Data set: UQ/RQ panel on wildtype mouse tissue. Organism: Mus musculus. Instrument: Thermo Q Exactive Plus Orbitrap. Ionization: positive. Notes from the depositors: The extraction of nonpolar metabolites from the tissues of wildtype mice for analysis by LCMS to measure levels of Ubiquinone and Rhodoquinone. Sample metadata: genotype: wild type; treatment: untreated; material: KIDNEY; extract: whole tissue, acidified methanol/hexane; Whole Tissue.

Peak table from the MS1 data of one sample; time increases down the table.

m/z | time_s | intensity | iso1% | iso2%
801.702 | 2 | 1.7e4 | - | -
811.594 | 2 | 1.8e4 | - | -
810.615 | 3 | 4.8e4 | - | -
738.514 | 3 | 1.8e4 | - | -
747.590 | 4 | 2.0e4 | - | -
838.553 | 4 | 3.0e4 | - | -
801.699 | 4 | 2.0e4 | - | -
876.557 | 5 | 2.1e4 | - | -
902.590 | 5 | 1.9e4 | - | -
801.678 | 5 | 1.9e4 | - | -
810.591 | 6 | 4.9e4 | - | -
811.623 | 6 | 2.5e4 | - | -
838.633 | 6 | 2.2e4 | - | -
833.588 | 7 | 2.5e4 | - | -
779.577 | 8 | 2.0e4 | - | -
840.561 | 8 | 1.7e4 | - | -
796.583 | 10 | 2.4e4 | - | -
838.632 | 10 | 1.8e4 | - | -
746.582 | 10 | 4.9e4 | - | -
878.571 | 11 | 1.7e4 | - | -
931.519 | 11 | 1.8e4 | - | -
747.568 | 11 | 2.3e4 | - | -
747.589 | 11 | 2.3e4 | - | -
926.520 | 12 | 1.9e4 | - | -
810.591 | 13 | 4.3e4 | - | -
931.523 | 13 | 1.8e4 | - | -
746.566 | 13 | 4.9e4 | - | -
810.616 | 13 | 4.5e4 | - | -
876.563 | 13 | 2.0e4 | - | -
838.632 | 13 | 1.8e4 | - | -
760.220 | 13 | 1.9e4 | - | -
838.553 | 13 | 3.4e4 | 26 | -
902.573 | 13 | 2.1e4 | - | -
796.588 | 14 | 2.9e4 | - | -
800.623 | 14 | 2.3e4 | - | -
811.617 | 14 | 1.9e4 | - | -
801.677 | 15 | 1.8e4 | - | -
747.590 | 15 | 2.1e4 | - | -
838.528 | 16 | 3.5e4 | - | -
801.700 | 16 | 2.2e4 | - | -
838.553 | 16 | 3.0e4 | - | -
810.615 | 17 | 5.1e4 | - | -
931.519 | 17 | 1.7e4 | - | -
746.582 | 18 | 5.0e4 | - | -
810.590 | 18 | 4.8e4 | - | -
796.577 | 18 | 2.8e4 | - | -
811.621 | 18 | 1.7e4 | - | -
902.594 | 18 | 1.9e4 | - | -
705.588 | 19 | 1.8e4 | - | -
815.535 | 20 | 2.3e4 | - | -
759.222 | 20 | 2.0e4 | - | -
746.582 | 20 | 4.6e4 | - | -
815.525 | 21 | 2.3e4 | - | -
815.545 | 21 | 2.6e4 | - | -
810.614 | 22 | 5.2e4 | 44 | -
933.537 | 22 | 2.0e4 | 57 | -
747.590 | 22 | 2.3e4 | - | -
858.520 | 23 | 1.8e4 | - | -
931.522 | 24 | 1.9e4 | - | -
902.572 | 24 | 2.0e4 | - | -
931.531 | 25 | 1.8e4 | - | -
746.567 | 25 | 4.2e4 | - | -
815.534 | 27 | 3.2e4 | - | -
844.527 | 27 | 1.9e4 | 63 | -
830.566 | 27 | 3.9e4 | - | -
630.195 | 27 | 2.2e4 | - | -
878.576 | 27 | 2.3e4 | - | -
815.523 | 27 | 3.5e4 | - | -
890.582 | 27 | 2.6e4 | - | -
912.569 | 27 | 3.1e4 | 58 | -
829.554 | 27 | 6.2e4 | - | -
854.573 | 27 | 2.7e4 | 61 | -
747.585 | 28 | 3.8e4 | - | -
902.574 | 28 | 2.6e4 | - | -
773.522 | 28 | 2.0e4 | - | -
811.610 | 28 | 5.7e4 | - | -
730.557 | 28 | 3.8e4 | 44 | -
781.572 | 28 | 3.0e4 | - | -
720.559 | 28 | 2.0e4 | - | -
875.551 | 28 | 2.0e4 | - | -
753.562 | 28 | 6.7e4 | - | -
738.544 | 28 | 6.4e4 | 49 | -
834.611 | 28 | 6.2e4 | 46 | -
779.576 | 28 | 4.7e4 | - | -
643.145 | 28 | 4.6e4 | - | -
818.581 | 28 | 4.2e4 | 40 | 34
745.558 | 28 | 3.3e4 | - | -
891.552 | 28 | 3.0e4 | 44 | 89
604.102 | 28 | 2.3e4 | - | -
840.639 | 28 | 2.0e4 | - | -
796.581 | 28 | 6.0e4 | 46 | -
800.624 | 28 | 5.5e4 | - | -
718.537 | 28 | 5.2e4 | - | -
754.229 | 28 | 4.2e4 | - | -
839.651 | 28 | 4.2e4 | - | -
734.568 | 28 | 3.8e4 | 30 | -
817.578 | 28 | 3.8e4 | - | -
954.786 | 28 | 3.8e4 | 62 | -
801.677 | 28 | 3.5e4 | 52 | -
902.757 | 28 | 3.5e4 | 45 | -
813.675 | 28 | 3.0e4 | - | -
705.591 | 28 | 3.0e4 | - | -
692.522 | 28 | 2.3e4 | 54 | -
729.561 | 28 | 2.1e4 | - | -
641.363 | 28 | 2.1e4 | - | -
672.524 | 28 | 2.0e4 | - | -
792.859 | 28 | 1.8e4 | - | -
635.460 | 28 | 1.7e4 | - | -
722.507 | 29 | 4.2e4 | - | -
751.091 | 29 | 3.5e4 | - | -
862.642 | 29 | 3.5e4 | - | -
678.478 | 29 | 3.1e4 | 49 | -
644.135 | 29 | 3.0e4 | - | -
931.594 | 29 | 2.8e4 | - | -
900.744 | 29 | 2.8e4 | 58 | -
716.121 | 29 | 2.7e4 | - | -
886.759 | 29 | 2.5e4 | 52 | -
644.497 | 29 | 2.3e4 | - | -
688.521 | 29 | 2.2e4 | 36 | -
642.513 | 29 | 2.0e4 | - | -
816.562 | 29 | 6.1e4 | - | -
981.633 | 29 | 4.3e4 | 73 | 48
780.152 | 29 | 4.2e4 | - | -
848.209 | 29 | 3.3e4 | - | -
687.076 | 29 | 2.7e4 | - | -
893.569 | 29 | 2.0e4 | - | -
789.206 | 29 | 4.6e4 | - | -
819.160 | 29 | 4.0e4 | - | -
912.238 | 29 | 3.9e4 | - | -
657.119 | 29 | 3.3e4 | - | -
935.278 | 29 | 3.0e4 | - | -
652.413 | 29 | 2.7e4 | - | -
921.303 | 29 | 2.6e4 | - | -
615.141 | 29 | 2.6e4 | - | -
780.300 | 29 | 2.5e4 | - | -
841.141 | 29 | 2.5e4 | - | -
803.178 | 29 | 2.4e4 | - | -
607.109 | 29 | 2.4e4 | 39 | -
772.543 | 29 | 2.4e4 | - | -
719.542 | 29 | 2.1e4 | - | -
696.439 | 29 | 1.9e4 | - | -
671.107 | 29 | 1.8e4 | - | -
654.749 | 29 | 5.1e4 | 63 | -
649.160 | 29 | 5.0e4 | 25 | -
605.104 | 29 | 4.2e4 | - | -
608.389 | 29 | 3.8e4 | 35 | -
662.735 | 29 | 2.7e4 | - | -
809.201 | 29 | 2.6e4 | - | -
691.210 | 29 | 2.1e4 | - | -
997.610 | 29 | 1.9e4 | - | -
797.586 | 29 | 1.8e4 | - | -
737.231 | 29 | 3.5e4 | - | -
698.279 | 29 | 3.1e4 | - | -
941.295 | 29 | 2.2e4 | - | -
744.308 | 29 | 4.0e4 | 34 | -
802.282 | 29 | 2.5e4 | - | -
859.536 | 29 | 2.1e4 | - | -
854.577 | 29 | 2.0e4 | - | -
798.222 | 30 | 5.0e4 | 41 | -
815.533 | 30 | 3.3e4 | - | -
975.620 | 30 | 2.8e4 | - | -
933.572 | 30 | 2.5e4 | - | -
840.582 | 30 | 1.8e4 | - | -
838.554 | 30 | 3.6e4 | - | -
810.591 | 31 | 6.1e4 | - | -
663.070 | 31 | 2.1e4 | - | -
834.594 | 31 | 2.7e4 | - | -
876.550 | 31 | 2.2e4 | - | -
854.568 | 31 | 1.9e4 | - | -
815.543 | 31 | 3.6e4 | - | -
772.515 | 31 | 2.4e4 | - | -
880.600 | 31 | 1.8e4 | - | -
941.483 | 31 | 3.3e4 | - | -
933.549 | 31 | 2.2e4 | - | -
665.127 | 32 | 1.9e4 | - | -
669.093 | 32 | 2.1e4 | 37 | 23
637.158 | 32 | 2.2e4 | - | -
610.184 | 32 | 1.8e4 | - | -
748.302 | 33 | 2.7e4 | 34 | -
739.543 | 37 | 1.8e4 | - | -
926.521 | 37 | 2.0e4 | - | -
749.531 | 38 | 6.5e4 | - | -
716.526 | 38 | 4.7e4 | 47 | -
764.530 | 38 | 6.4e4 | - | -
746.583 | 38 | 3.9e4 | 51 | -
701.534 | 38 | 3.7e4 | - | -
838.553 | 38 | 3.2e4 | - | -
755.546 | 38 | 2.6e4 | - | -
730.557 | 38 | 2.3e4 | - | -
801.678 | 38 | 1.7e4 | 53 | -
762.538 | 38 | 6.7e4 | 48 | -
928.587 | 38 | 4.5e4 | - | -
754.543 | 38 | 5.5e4 | - | -
741.529 | 38 | 3.8e4 | - | -
777.561 | 38 | 3.6e4 | - | -
727.548 | 38 | 5.4e4 | - | -
765.529 | 38 | 3.0e4 | - | -
746.568 | 39 | 3.9e4 | - | -
704.584 | 39 | 3.9e4 | - | -
702.541 | 39 | 3.1e4 | - | -
941.483 | 39 | 2.7e4 | - | -
838.632 | 39 | 2.0e4 | 64 | -
796.575 | 39 | 3.1e4 | - | -
780.567 | 39 | 3.2e4 | - | -
833.592 | 39 | 2.4e4 | - | -
759.221 | 39 | 2.2e4 | - | -
739.550 | 39 | 2.1e4 | - | -
623.504 | 39 | 2.0e4 | - | -
746.582 | 39 | 4.3e4 | - | -
902.594 | 39 | 1.9e4 | - | -
756.555 | 40 | 1.9e4 | - | -
815.696 | 40 | 5.4e4 | - | -
616.464 | 40 | 5.2e4 | 40 | -
708.505 | 40 | 2.9e4 | - | -
929.587 | 40 | 2.7e4 | - | -
818.583 | 40 | 2.4e4 | - | -
753.563 | 40 | 3.8e4 | - | -
738.544 | 40 | 4.6e4 | - | -
728.555 | 40 | 2.8e4 | 31 | -
907.622 | 40 | 2.7e4 | - | -
800.624 | 40 | 2.3e4 | - | -
834.593 | 40 | 2.1e4 | - | -
779.575 | 41 | 1.8e4 | - | -
832.593 | 41 | 4.0e4 | - | -
759.225 | 41 | 1.8e4 | - | -
746.567 | 41 | 3.1e4 | - | -
771.567 | 41 | 2.2e4 | - | -
760.220 | 41 | 2.0e4 | - | -
674.506 | 41 | 2.7e4 | - | -
854.580 | 41 | 2.0e4 | 48 | -
890.584 | 41 | 2.0e4 | - | -
876.553 | 42 | 2.1e4 | 52 | -
804.560 | 42 | 6.5e4 | 53 | -
772.520 | 42 | 5.9e4 | 43 | -
780.562 | 42 | 4.2e4 | 41 | -
883.526 | 42 | 1.9e4 | 53 | -
816.555 | 42 | 4.1e4 | - | -
746.518 | 42 | 3.9e4 | 45 | -
885.549 | 42 | 2.7e4 | - | -
797.524 | 42 | 2.1e4 | - | -
747.495 | 42 | 1.8e4 | - | -
932.527 | 42 | 4.8e4 | - | -
638.246 | 42 | 4.4e4 | 31 | -
858.515 | 42 | 3.5e4 | - | -
833.441 | 42 | 2.9e4 | - | -
881.501 | 42 | 2.7e4 | 61 | -
628.214 | 42 | 1.9e4 | 41 | -
614.247 | 42 | 3.2e4 | 30 | -
796.524 | 42 | 3.8e4 | - | -
706.234 | 42 | 2.0e4 | 39 | -
933.542 | 43 | 6.0e4 | 50 | -
788.502 | 43 | 3.0e4 | - | -
880.486 | 43 | 2.3e4 | - | -
856.499 | 43 | 2.1e4 | - | -
857.514 | 43 | 1.9e4 | - | -
859.529 | 43 | 2.9e4 | 44 | -
614.444 | 43 | 1.8e4 | - | -
771.523 | 43 | 2.5e4 | - | -
601.336 | 43 | 2.0e4 | - | -
811.606 | 43 | 1.7e4 | - | -
798.536 | 44 | 2.9e4 | 44 | -
788.502 | 44 | 4.2e4 | - | -
897.478 | 44 | 2.2e4 | - | -
834.505 | 44 | 2.5e4 | - | -
701.409 | 44 | 2.3e4 | - | -
929.569 | 44 | 1.8e4 | - | -
875.498 | 44 | 1.8e4 | - | -
771.551 | 44 | 1.7e4 | - | -
852.482 | 44 | 6.2e4 | 46 | -
851.492 | 44 | 1.9e4 | - | -
845.534 | 44 | 5.5e4 | - | -
874.490 | 45 | 3.1e4 | - | -
949.516 | 45 | 4.8e4 | - | -
826.593 | 45 | 3.3e4 | 51 | -
762.500 | 45 | 2.5e4 | - | -
923.504 | 45 | 1.8e4 | - | -
963.475 | 45 | 6.2e4 | 56 | 45
826.586 | 45 | 3.8e4 | - | -
846.533 | 45 | 3.6e4 | - | -
912.560 | 45 | 1.7e4 | - | -
868.462 | 45 | 5.5e4 | - | -
820.523 | 45 | 5.2e4 | 44 | -
950.522 | 45 | 2.7e4 | - | -
850.482 | 46 | 3.3e4 | - | -
869.463 | 46 | 2.9e4 | - | -
901.525 | 46 | 2.0e4 | - | -
870.445 | 46 | 1.8e4 | - | -
824.563 | 46 | 3.1e4 | 50 | -
804.498 | 46 | 3.1e4 | - | -
606.295 | 47 | 5.0e4 | 31 | 16
809.581 | 47 | 3.9e4 | - | -
829.557 | 47 | 1.8e4 | - | -
928.568 | 47 | 4.4e4 | - | -
833.441 | 47 | 2.4e4 | - | -
810.615 | 47 | 3.7e4 | 43 | -
765.522 | 47 | 2.7e4 | - | -
876.537 | 48 | 1.8e4 | - | -
755.547 | 48 | 2.1e4 | - | -
928.586 | 48 | 4.4e4 | - | -
834.531 | 48 | 1.7e4 | - | -
653.545 | 48 | 3.2e4 | - | -
815.692 | 49 | 6.0e4 | - | -
730.552 | 49 | 2.0e4 | - | -
780.571 | 49 | 3.1e4 | - | -
747.570 | 49 | 1.9e4 | - | -
834.592 | 49 | 1.9e4 | - | -
880.604 | 49 | 1.7e4 | - | -
929.586 | 49 | 2.6e4 | - | -
809.601 | 50 | 5.7e4 | - | -
809.576 | 50 | 5.1e4 | - | -
717.529 | 50 | 1.7e4 | - | -
876.550 | 50 | 2.2e4 | - | -
704.585 | 50 | 3.4e4 | - | -
858.508 | 51 | 1.8e4 | - | -
902.565 | 51 | 1.8e4 | 50 | -
763.548 | 51 | 3.2e4 | - | -
728.554 | 51 | 3.0e4 | - | -
765.535 | 51 | 2.7e4 | - | -
730.558 | 51 | 2.5e4 | 44 | -
840.558 | 51 | 4.2e4 | 44 | -
753.562 | 51 | 3.5e4 | - | -
781.575 | 51 | 1.8e4 | - | -
809.601 | 52 | 5.6e4 | - | -
838.551 | 52 | 3.3e4 | - | -
880.606 | 52 | 2.0e4 | - | -
762.540 | 52 | 5.9e4 | - | -
941.484 | 52 | 2.7e4 | - | -
801.674 | 52 | 1.8e4 | - | -
858.525 | 52 | 1.9e4 | - | -
876.545 | 53 | 2.0e4 | 61 | -
626.521 | 53 | 1.8e4 | - | -
602.523 | 53 | 1.7e4 | - | -
838.528 | 53 | 4.1e4 | - | -
880.602 | 53 | 1.9e4 | - | -
809.576 | 53 | 5.4e4 | - | -
811.612 | 53 | 2.3e4 | - | -
623.508 | 53 | 1.8e4 | - | -
772.542 | 53 | 2.8e4 | - | -
838.550 | 53 | 3.3e4 | - | -
747.585 | 54 | 1.8e4 | - | -
912.569 | 54 | 2.7e4 | - | -
834.590 | 54 | 2.1e4 | - | -
755.547 | 54 | 2.3e4 | - | -
811.613 | 54 | 2.0e4 | - | -
830.505 | 55 | 2.5e4 | - | -
800.621 | 55 | 2.1e4 | - | -
838.524 | 55 | 3.4e4 | - | -
779.573 | 55 | 2.1e4 | - | -
931.524 | 56 | 1.8e4 | - | -
864.629 | 56 | 2.4e4 | - | -
809.576 | 56 | 5.7e4 | - | -
739.549 | 56 | 3.2e4 | - | -
762.537 | 57 | 5.3e4 | - | -
763.552 | 57 | 2.5e4 | - | -
820.601 | 57 | 4.0e4 | - | -
810.587 | 57 | 5.0e4 | - | -
858.532 | 57 | 1.9e4 | - | -
829.549 | 58 | 1.9e4 | - | -
876.534 | 58 | 1.8e4 | - | -
880.579 | 58 | 1.7e4 | - | -
747.585 | 58 | 1.9e4 | - | -
730.561 | 58 | 2.2e4 | - | -
951.503 | 58 | 2.1e4 | - | -
950.996 | 58 | 1.7e4 | 119 | -
730.568 | 58 | 1.8e4 | - | -
811.609 | 58 | 1.7e4 | - | -
815.701 | 59 | 5.3e4 | - | -
838.547 | 60 | 3.1e4 | - | -
832.592 | 60 | 4.1e4 | 63 | -
801.675 | 60 | 1.7e4 | 57 | -
722.506 | 61 | 3.6e4 | - | -
830.518 | 61 | 2.6e4 | - | -
772.563 | 61 | 2.5e4 | - | -
885.542 | 61 | 1.8e4 | - | -
768.776 | 61 | 3.0e4 | - | -
811.620 | 62 | 1.8e4 | - | -
768.668 | 62 | 4.4e4 | 56 | -
838.524 | 62 | 3.9e4 | 20 | -
840.543 | 62 | 2.0e4 | - | -
854.564 | 62 | 1.7e4 | - | -
678.479 | 62 | 3.3e4 | 40 | -
880.601 | 62 | 2.0e4 | - | -
762.548 | 63 | 4.6e4 | - | -
811.609 | 63 | 2.2e4 | - | -
763.568 | 63 | 1.7e4 | - | -
801.699 | 63 | 1.8e4 | - | -
692.525 | 64 | 2.3e4 | - | -
601.515 | 64 | 2.7e4 | - | -
634.452 | 64 | 3.6e4 | - | -
686.201 | 64 | 2.0e4 | - | -
747.582 | 65 | 2.0e4 | - | -
635.458 | 65 | 1.8e4 | - | -
772.558 | 65 | 3.0e4 | - | -
779.573 | 65 | 1.9e4 | - | -
838.633 | 65 | 1.8e4 | - | -
801.678 | 65 | 1.7e4 | - | -
738.544 | 65 | 6.4e4 | - | -
856.521 | 65 | 2.1e4 | - | -
859.527 | 66 | 1.7e4 | - | -
858.509 | 66 | 2.0e4 | - | -
